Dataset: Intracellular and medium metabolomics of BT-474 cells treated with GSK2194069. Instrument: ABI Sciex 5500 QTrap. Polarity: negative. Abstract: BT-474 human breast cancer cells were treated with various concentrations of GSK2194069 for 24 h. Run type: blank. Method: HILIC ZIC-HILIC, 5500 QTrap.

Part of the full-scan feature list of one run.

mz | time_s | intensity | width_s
255.230 | 79 | 2.7e4 | 22
253.217 | 82 | 6.6e3 | 10
227.202 | 82 | 4.4e3 | 13
269.249 | 84 | 3.6e3 | 14
253.217 | 115 | 1.4e3 | 5
78.960 | 127 | 1.6e2 | 7
78.960 | 135 | 3.1e2 | 5
73.030 | 172 | 3.9e5 | 20
88.052 | 172 | 6.6e4 | 5
59.014 | 173 | 8.2e5 | 120
71.014 | 173 | 9.3e3 | 7
87.009 | 173 | 5.5e3 | 6
78.960 | 224 | 2.3e2 | 9
44.998 | 235 | 9.8e5 | 120
78.960 | 242 | 3.1e2 | 5
78.960 | 265 | 1.2e2 | 4
78.960 | 265 | 4.9e2 | 9
147.045 | 267 | 2.9e2 | 7
88.040 | 281 | 1.2e4 | 64
78.960 | 292 | 1.6e2 | 4
78.960 | 294 | 3.1e2 | 3
78.960 | 318 | 4.3e2 | 4
78.960 | 337 | 3.1e2 | 8
78.960 | 342 | 2.5e2 | 7
78.960 | 359 | 4.1e2 | 4
78.960 | 373 | 2.0e2 | 11
88.040 | 377 | 5.1e3 | 3
102.056 | 378 | 6.6e3 | 25
120.012 | 381 | 1.2e4 | 50
88.040 | 386 | 8.4e3 | 7
88.040 | 390 | 6.5e3 | 6
78.960 | 395 | 6.1e2 | 10
78.960 | 396 | 4.0e2 | 6
88.040 | 399 | 6.8e3 | 13
99.009 | 400 | 2.8e3 | 11
73.033 | 406 | 1.1e4 | 181
128.035 | 408 | 8.7e2 | 6
78.960 | 419 | 1.0e2 | 17
88.040 | 422 | 8.2e3 | 20
128.035 | 422 | 7.6e2 | 6
74.007 | 429 | 9.0e2 | 16
71.014 | 430 | 3.6e4 | 10
71.014 | 444 | 4.6e4 | 5
87.009 | 447 | 2.7e3 | 84
120.012 | 455 | 1.4e4 | 22
88.040 | 456 | 7.4e3 | 63
120.012 | 456 | 1.8e3 | 10
74.007 | 462 | 5.4e2 | 11
115.004 | 464 | 1.1e4 | 96
120.012 | 474 | 1.3e3 | 4
71.014 | 484 | 3.7e4 | 4
71.014 | 499 | 5.6e4 | 30
173.009 | 595 | 3.4e3 | 149
111.009 | 643 | 1.4e4 | 147
156.078 | 770 | 5.6e2 | 24
131.083 | 773 | 8.0e3 | 27
156.078 | 846 | 1.3e2 | 3
156.078 | 862 | 1.2e2 | 2
156.078 | 871 | 1.1e2 | 5
156.078 | 880 | 1.4e2 | 3
156.078 | 884 | 1.0e2 | 6
156.078 | 891 | 8.8e1 | 5
156.078 | 898 | 8.8e1 | 4
156.078 | 907 | 1.2e2 | 2
156.078 | 915 | 1.0e2 | 5
156.078 | 943 | 1.2e2 | 2
156.078 | 982 | 8.4e1 | 4
156.078 | 994 | 8.4e1 | 4
156.078 | 999 | 8.8e1 | 3
156.078 | 1006 | 8.8e1 | 2
156.078 | 1009 | 6.8e1 | 2
156.078 | 1015 | 8.8e1 | 2
